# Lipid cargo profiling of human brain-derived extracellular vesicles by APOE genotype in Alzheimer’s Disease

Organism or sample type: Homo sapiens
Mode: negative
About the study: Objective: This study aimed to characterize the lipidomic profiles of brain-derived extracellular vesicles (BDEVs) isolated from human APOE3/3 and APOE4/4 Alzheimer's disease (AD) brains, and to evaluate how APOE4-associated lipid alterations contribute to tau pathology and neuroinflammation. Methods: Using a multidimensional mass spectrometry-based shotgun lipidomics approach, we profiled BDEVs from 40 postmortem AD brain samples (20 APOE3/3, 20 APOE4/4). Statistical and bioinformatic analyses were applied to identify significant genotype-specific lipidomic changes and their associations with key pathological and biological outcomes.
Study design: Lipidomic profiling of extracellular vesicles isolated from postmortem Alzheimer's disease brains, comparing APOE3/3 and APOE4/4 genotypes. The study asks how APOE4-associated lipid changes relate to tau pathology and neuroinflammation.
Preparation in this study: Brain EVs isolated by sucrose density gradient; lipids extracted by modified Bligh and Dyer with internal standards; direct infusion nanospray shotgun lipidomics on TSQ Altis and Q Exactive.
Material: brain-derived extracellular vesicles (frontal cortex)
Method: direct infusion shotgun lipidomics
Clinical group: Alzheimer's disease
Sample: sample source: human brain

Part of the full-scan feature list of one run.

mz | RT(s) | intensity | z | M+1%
906.638 | 121 | 2.7e5 | - | -
628.546 | 121 | 2.6e5 | - | -
766.541 | 121 | 2.6e5 | - | -
810.532 | 121 | 2.5e5 | - | -
682.593 | 121 | 2.3e5 | 1 | 46
787.535 | 121 | 2.3e5 | - | -
822.582 | 121 | 2.2e5 | 1 | 59
676.872 | 121 | 2.1e5 | - | -
887.558 | 121 | 2.1e5 | - | -
750.546 | 121 | 2.1e5 | - | -
844.646 | 121 | 2.0e5 | - | -
598.499 | 121 | 1.9e5 | - | -
860.641 | 121 | 1.9e5 | 1 | 67
883.537 | 121 | 1.7e5 | - | -
816.579 | 121 | 1.7e5 | - | -
674.269 | 121 | 1.6e5 | - | -
745.542 | 121 | 1.5e5 | - | -
916.658 | 121 | 1.4e5 | - | -
726.546 | 121 | 1.4e5 | 1 | 74
801.604 | 121 | 1.4e5 | - | -
812.548 | 121 | 1.4e5 | - | -
775.551 | 121 | 1.3e5 | - | -
700.530 | 121 | 1.3e5 | - | -
857.521 | 122 | 1.9e5 | - | -
889.630 | 128 | 3.7e5 | - | -
906.638 | 128 | 3.6e5 | - | -
659.949 | 128 | 1.9e5 | - | -
892.622 | 128 | 1.9e5 | - | -
734.958 | 128 | 1.8e5 | - | -
759.557 | 128 | 1.7e5 | - | -
717.510 | 128 | 1.6e5 | - | -
747.520 | 128 | 1.6e5 | - | -
677.406 | 128 | 1.5e5 | - | -
574.499 | 128 | 1.5e5 | - | -
934.946 | 128 | 1.4e5 | - | -
858.931 | 128 | 1.4e5 | - | -
581.426 | 128 | 1.4e5 | - | -
774.548 | 128 | 1.4e5 | - | -
759.943 | 128 | 1.4e5 | - | -
572.484 | 128 | 1.3e5 | - | -
603.477 | 128 | 1.3e5 | - | -
822.582 | 131 | 2.3e5 | - | -
773.573 | 131 | 2.0e5 | - | -
816.579 | 131 | 1.9e5 | - | -
844.646 | 131 | 1.7e5 | - | -
797.550 | 131 | 1.7e5 | - | -
602.531 | 131 | 1.6e5 | - | -
784.552 | 131 | 1.4e5 | - | -
766.519 | 131 | 1.3e5 | - | -
885.553 | 134 | 1.8e6 | 1 | 51
789.550 | 134 | 1.3e6 | - | -
835.536 | 134 | 1.3e6 | - | -
888.626 | 134 | 7.6e5 | - | -
786.532 | 134 | 6.4e5 | - | -
795.553 | 134 | 6.2e5 | - | -
765.570 | 134 | 4.9e5 | - | -
838.563 | 134 | 4.7e5 | 1 | 52
904.622 | 134 | 3.8e5 | 1 | 57
705.437 | 134 | 3.1e5 | 1 | 37
972.838 | 134 | 2.9e5 | - | -
810.532 | 134 | 2.8e5 | - | -
857.521 | 134 | 2.6e5 | 1 | 36
598.499 | 134 | 2.6e5 | - | -
902.642 | 134 | 2.6e5 | - | -
719.204 | 134 | 2.5e5 | - | -
848.547 | 134 | 2.4e5 | - | -
563.373 | 134 | 2.4e5 | - | -
754.944 | 134 | 2.3e5 | - | -
769.537 | 134 | 2.3e5 | - | -
760.515 | 134 | 2.1e5 | - | -
883.537 | 134 | 1.9e5 | - | -
814.564 | 134 | 1.8e5 | - | -
745.542 | 134 | 1.7e5 | - | -
907.641 | 134 | 1.7e5 | - | -
947.777 | 134 | 1.6e5 | 1 | 64
585.436 | 134 | 1.5e5 | 1 | 46
691.422 | 134 | 1.5e5 | - | -
808.551 | 134 | 1.5e5 | 1 | 52
703.494 | 134 | 1.5e5 | - | -
565.441 | 134 | 1.4e5 | - | -
973.787 | 134 | 1.4e5 | - | -
837.552 | 134 | 1.3e5 | - | -
738.963 | 134 | 1.3e5 | - | -
620.868 | 136 | 1.0e6 | - | -
790.555 | 136 | 2.3e5 | - | -
624.975 | 136 | 1.5e5 | - | -
786.854 | 141 | 1.7e7 | 1 | 13
886.848 | 141 | 1.4e7 | 1 | 16
852.846 | 141 | 1.2e7 | - | -
952.839 | 141 | 1.2e7 | - | -
820.856 | 141 | 5.2e6 | 1 | 15
720.862 | 141 | 4.7e6 | - | -
918.838 | 141 | 3.2e6 | 1 | 17
660.957 | 141 | 2.0e6 | - | -
726.949 | 141 | 1.3e6 | 1 | 15
760.950 | 141 | 1.3e6 | - | -
826.943 | 141 | 1.0e6 | 1 | 15
670.961 | 141 | 1.0e6 | 1 | 15
770.955 | 141 | 9.0e5 | - | -
818.844 | 141 | 8.6e5 | - | -
694.958 | 141 | 6.8e5 | - | -
626.954 | 141 | 6.7e5 | - | -
676.951 | 141 | 6.7e5 | - | -
836.947 | 141 | 6.4e5 | - | -
753.855 | 141 | 5.8e5 | - | -
590.953 | 141 | 5.1e5 | - | -
870.949 | 141 | 4.8e5 | - | -
776.946 | 141 | 4.7e5 | 1 | 15
936.942 | 141 | 4.6e5 | - | -
926.937 | 141 | 4.5e5 | - | -
704.963 | 141 | 4.4e5 | 1 | 15
692.946 | 141 | 4.3e5 | - | -
736.857 | 141 | 4.3e5 | - | -
690.947 | 141 | 4.2e5 | - | -
654.950 | 141 | 4.2e5 | - | -
768.959 | 141 | 4.1e5 | 1 | 18
754.944 | 141 | 3.9e5 | - | -
705.437 | 141 | 3.5e5 | 1 | 42
902.842 | 141 | 3.3e5 | - | -
645.956 | 141 | 3.1e5 | - | -
668.965 | 141 | 3.1e5 | - | -
576.974 | 141 | 2.6e5 | - | -
868.954 | 141 | 2.4e5 | - | -
876.940 | 141 | 2.3e5 | - | -
920.927 | 141 | 2.3e5 | - | -
563.373 | 141 | 2.3e5 | - | -
756.940 | 141 | 2.2e5 | - | -
914.846 | 141 | 2.2e5 | - | -
702.967 | 141 | 2.1e5 | - | -
834.952 | 141 | 2.0e5 | - | -
703.494 | 141 | 2.0e5 | - | -
854.937 | 141 | 1.9e5 | - | -
574.978 | 141 | 1.9e5 | 3 | 153
934.946 | 141 | 1.9e5 | - | -
902.938 | 141 | 1.8e5 | - | -
658.961 | 141 | 1.7e5 | - | -
724.950 | 141 | 1.7e5 | - | -
858.932 | 141 | 1.7e5 | - | -
734.958 | 141 | 1.7e5 | - | -
568.971 | 141 | 1.6e5 | - | -
688.952 | 141 | 1.6e5 | - | -
575.358 | 141 | 1.6e5 | - | -
621.342 | 141 | 1.5e5 | - | -
649.374 | 141 | 1.5e5 | - | -
602.974 | 141 | 1.5e5 | - | -
588.958 | 141 | 1.5e5 | - | -
640.970 | 141 | 1.5e5 | - | -
620.948 | 141 | 1.4e5 | - | -
958.925 | 141 | 1.4e5 | - | -
704.947 | 141 | 1.3e5 | - | -
674.972 | 141 | 1.3e5 | - | -
640.950 | 141 | 1.2e5 | - | -
802.849 | 143 | 2.8e5 | - | -
810.948 | 143 | 2.2e5 | - | -
786.949 | 143 | 1.3e5 | - | -
624.975 | 143 | 1.3e5 | - | -
636.863 | 144 | 2.0e5 | - | -
636.959 | 144 | 1.6e5 | - | -
788.547 | 147 | 2.7e6 | - | -
888.626 | 147 | 7.4e5 | 1 | 59
580.965 | 147 | 4.3e5 | 1 | 15
921.853 | 147 | 4.0e5 | - | -
836.540 | 147 | 3.4e5 | 1 | 38
787.535 | 147 | 3.0e5 | - | -
887.558 | 147 | 2.8e5 | - | -
839.566 | 147 | 2.5e5 | - | -
682.593 | 147 | 2.3e5 | 1 | 51
902.642 | 147 | 2.2e5 | 1 | 56
883.537 | 147 | 2.0e5 | - | -
814.564 | 147 | 2.0e5 | - | -
794.953 | 147 | 1.9e5 | - | -
731.526 | 147 | 1.9e5 | - | -
854.851 | 147 | 1.8e5 | - | -
797.550 | 147 | 1.8e5 | - | -
907.641 | 147 | 1.7e5 | - | -
708.958 | 147 | 1.4e5 | - | -
574.499 | 147 | 1.4e5 | - | -
984.829 | 148 | 3.6e5 | - | -
676.872 | 148 | 2.6e5 | - | -
587.869 | 148 | 1.3e5 | - | -
924.771 | 148 | 1.3e5 | - | -
776.866 | 149 | 1.7e5 | - | -
602.328 | 149 | 1.4e5 | - | -
758.955 | 149 | 1.3e5 | - | -
726.546 | 149 | 2.1e5 | - | -
986.841 | 150 | 8.3e6 | 1 | 18
920.850 | 150 | 2.5e6 | - | -
834.532 | 150 | 2.2e6 | 1 | 56
953.843 | 150 | 2.1e6 | - | -
885.553 | 150 | 1.9e6 | 1 | 53
671.269 | 150 | 1.8e6 | 1 | 34
789.550 | 150 | 1.3e6 | - | -
786.532 | 150 | 6.7e5 | - | -
736.953 | 150 | 5.0e5 | - | -
601.325 | 150 | 4.8e5 | - | -
860.945 | 150 | 4.7e5 | - | -
573.332 | 150 | 3.7e5 | - | -
719.204 | 150 | 3.3e5 | - | -
810.532 | 150 | 3.0e5 | 1 | 48
892.934 | 150 | 3.0e5 | - | -
557.337 | 150 | 2.9e5 | 1 | 27
587.309 | 150 | 2.4e5 | 1 | 33
970.944 | 150 | 2.4e5 | - | -
773.573 | 150 | 2.4e5 | 1 | 50
857.521 | 150 | 2.3e5 | - | -
816.579 | 150 | 2.2e5 | - | -
992.928 | 150 | 2.2e5 | - | -
571.353 | 150 | 2.0e5 | 1 | 36
717.510 | 150 | 2.0e5 | - | -
601.364 | 150 | 1.8e5 | - | -
804.957 | 150 | 1.7e5 | - | -
617.359 | 150 | 1.7e5 | 1 | 43
892.622 | 150 | 1.7e5 | 1 | 50
808.551 | 150 | 1.6e5 | - | -
680.959 | 150 | 1.6e5 | - | -
958.773 | 150 | 1.6e5 | - | -
585.437 | 150 | 1.5e5 | - | -
947.777 | 150 | 1.5e5 | - | -
691.422 | 150 | 1.4e5 | - | -
585.366 | 150 | 1.4e5 | - | -
759.557 | 150 | 1.4e5 | 1 | 47
571.499 | 151 | 1.1e6 | 1 | 39
838.563 | 151 | 5.1e5 | - | -
600.533 | 151 | 4.6e5 | - | -
627.562 | 151 | 4.3e5 | - | -
904.621 | 151 | 3.8e5 | - | -
765.570 | 151 | 3.7e5 | 1 | 49
796.545 | 151 | 3.6e5 | - | -
906.638 | 151 | 3.1e5 | - | -
601.527 | 151 | 3.0e5 | - | -
790.540 | 151 | 2.6e5 | 1 | 65
848.547 | 151 | 2.3e5 | - | -
669.460 | 151 | 2.3e5 | - | -
860.641 | 151 | 2.1e5 | 1 | 58
745.542 | 151 | 2.0e5 | - | -
742.864 | 151 | 1.6e5 | - | -
801.604 | 151 | 1.6e5 | 1 | 53
823.585 | 151 | 1.3e5 | - | -
766.542 | 152 | 2.5e5 | - | -
972.838 | 153 | 3.4e5 | - | -
628.565 | 153 | 1.8e5 | - | -
938.836 | 153 | 1.6e5 | - | -
916.658 | 153 | 1.6e5 | 1 | 65
602.531 | 153 | 1.4e5 | - | -
784.552 | 153 | 1.4e5 | - | -
837.551 | 153 | 1.3e5 | - | -
770.530 | 155 | 1.6e5 | 3 | 88
586.498 | 155 | 1.4e5 | - | -
853.849 | 156 | 1.7e6 | - | -
836.851 | 156 | 3.7e5 | - | -
790.555 | 156 | 2.8e5 | - | -
954.845 | 156 | 2.3e5 | - | -
936.845 | 156 | 2.0e5 | - | -
747.520 | 156 | 1.8e5 | - | -
692.963 | 156 | 1.8e5 | - | -
812.548 | 156 | 1.7e5 | - | -
920.928 | 156 | 1.6e5 | - | -
942.931 | 156 | 1.4e5 | - | -
771.958 | 156 | 1.4e5 | - | -
884.541 | 156 | 1.3e5 | - | -
918.638 | 156 | 1.3e5 | - | -
574.959 | 156 | 1.3e5 | - | -
599.530 | 160 | 1.2e6 | - | -
795.553 | 160 | 5.9e5 | - | -
750.547 | 160 | 1.9e5 | 1 | 60
766.518 | 160 | 1.6e5 | - | -
676.871 | 160 | 2.3e5 | - | -
769.537 | 160 | 2.0e5 | - | -
844.646 | 160 | 2.0e5 | - | -
742.864 | 160 | 1.7e5 | - | -
774.548 | 160 | 1.7e5 | 1 | 72
602.511 | 162 | 2.6e5 | - | -
601.517 | 162 | 2.8e5 | - | -
794.550 | 166 | 1.3e6 | - | -
600.514 | 166 | 8.4e5 | - | -
768.534 | 166 | 5.2e5 | - | -
628.546 | 166 | 2.3e5 | - | -
822.582 | 166 | 2.2e5 | - | -
598.499 | 166 | 2.0e5 | - | -
824.547 | 166 | 2.0e5 | 1 | 62
905.625 | 166 | 1.9e5 | - | -
760.515 | 166 | 1.9e5 | - | -
674.269 | 166 | 1.7e5 | - | -
862.657 | 166 | 1.7e5 | 1 | 61
960.940 | 166 | 1.4e5 | - | -
816.533 | 166 | 1.3e5 | - | -
832.553 | 166 | 1.3e5 | - | -
624.955 | 181 | 3.4e5 | - | -
642.948 | 181 | 3.0e5 | - | -
565.440 | 181 | 2.0e5 | - | -
839.566 | 186 | 1.7e5 | 1 | 43
575.316 | 186 | 1.3e5 | - | -
571.499 | 186 | 6.5e5 | 1 | 33
559.955 | 189 | 4.4e5 | - | -
590.953 | 189 | 4.0e5 | 1 | 22
609.952 | 189 | 3.9e5 | - | -
624.956 | 189 | 3.8e5 | - | -
570.967 | 189 | 3.5e5 | 1 | 14
690.947 | 189 | 3.0e5 | 1 | 32
620.964 | 192 | 1.5e5 | - | -
854.937 | 192 | 1.3e5 | - | -
625.946 | 196 | 1.6e5 | - | -
775.938 | 198 | 2.1e5 | - | -
875.932 | 199 | 1.4e5 | - | -
705.437 | 199 | 1.9e5 | - | -
925.929 | 199 | 1.3e5 | - | -
642.948 | 205 | 3.6e5 | - | -
725.940 | 205 | 1.9e5 | - | -
825.934 | 205 | 1.7e5 | 2 | 55
759.943 | 205 | 1.5e5 | - | -
580.965 | 205 | 3.6e5 | - | -
659.949 | 205 | 3.2e5 | - | -
709.946 | 205 | 2.1e5 | - | -
680.959 | 205 | 2.1e5 | - | -
675.943 | 205 | 1.9e5 | - | -
676.872 | 205 | 1.8e5 | - | -
790.941 | 205 | 1.4e5 | - | -
560.456 | 205 | 1.4e5 | - | -
908.928 | 205 | 1.3e5 | - | -
808.934 | 205 | 1.2e5 | - | -
765.571 | 207 | 3.4e5 | - | -
601.527 | 207 | 2.3e5 | - | -
862.657 | 215 | 1.3e5 | - | -
676.872 | 218 | 2.2e5 | - | -
790.540 | 218 | 2.1e5 | - | -
816.579 | 218 | 2.0e5 | - | -
726.546 | 218 | 1.9e5 | - | -
822.582 | 218 | 1.8e5 | 1 | 60
585.366 | 218 | 1.6e5 | - | -
988.847 | 218 | 1.6e5 | - | -
776.866 | 218 | 1.5e5 | - | -
655.444 | 218 | 1.5e5 | - | -
775.551 | 218 | 1.3e5 | - | -
780.954 | 218 | 1.3e5 | - | -
747.520 | 218 | 1.7e5 | 1 | 51
907.641 | 218 | 1.6e5 | - | -
770.530 | 218 | 1.4e5 | - | -
848.547 | 219 | 2.6e5 | - | -
883.537 | 219 | 2.1e5 | 1 | 49
860.641 | 219 | 2.0e5 | - | -
844.646 | 219 | 1.7e5 | - | -
773.573 | 219 | 1.6e5 | - | -
766.519 | 219 | 1.6e5 | 1 | 45
766.574 | 219 | 1.6e5 | - | -
812.548 | 220 | 1.4e5 | - | -
947.777 | 220 | 1.4e5 | - | -
575.949 | 220 | 1.3e5 | - | -
601.518 | 222 | 3.2e5 | - | -
810.532 | 222 | 3.0e5 | 1 | 54
669.460 | 222 | 2.5e5 | - | -
814.564 | 222 | 1.8e5 | 1 | 51
791.543 | 222 | 1.8e5 | - | -
571.352 | 222 | 1.7e5 | 1 | 23
942.931 | 222 | 1.5e5 | - | -
784.552 | 222 | 1.4e5 | - | -
742.864 | 222 | 1.2e5 | - | -
671.270 | 223 | 1.8e6 | - | -
885.553 | 223 | 1.8e6 | 1 | 53
719.204 | 223 | 5.6e5 | 1 | 25
673.265 | 223 | 5.6e5 | 1 | 35
795.553 | 223 | 5.4e5 | - | -
838.563 | 223 | 5.2e5 | 1 | 57
768.534 | 223 | 4.3e5 | - | -
889.630 | 223 | 3.5e5 | 1 | 44
904.622 | 223 | 3.3e5 | 1 | 57
906.638 | 223 | 3.0e5 | - | -
573.496 | 223 | 2.8e5 | - | -
857.521 | 223 | 2.8e5 | 1 | 48
790.555 | 223 | 2.4e5 | - | -
902.642 | 223 | 2.4e5 | - | -
820.936 | 223 | 2.1e5 | - | -
705.437 | 223 | 2.0e5 | - | -
720.942 | 223 | 2.0e5 | - | -
654.950 | 223 | 1.9e5 | - | -
837.551 | 223 | 1.8e5 | - | -
754.944 | 223 | 1.8e5 | - | -
597.430 | 223 | 1.7e5 | - | -
938.836 | 223 | 1.7e5 | - | -
916.659 | 223 | 1.5e5 | - | -
892.622 | 223 | 1.4e5 | - | -
601.364 | 223 | 1.4e5 | - | -
974.835 | 223 | 1.4e5 | - | -
586.498 | 223 | 1.3e5 | - | -
892.934 | 223 | 3.1e5 | - | -
777.163 | 223 | 1.9e5 | - | -
832.553 | 223 | 1.4e5 | - | -
719.204 | 227 | 4.5e5 | 1 | 23
602.511 | 236 | 3.5e5 | - | -
573.496 | 236 | 3.2e5 | - | -
601.528 | 236 | 2.7e5 | - | -
754.944 | 236 | 1.7e5 | - | -
572.483 | 236 | 1.5e5 | - | -
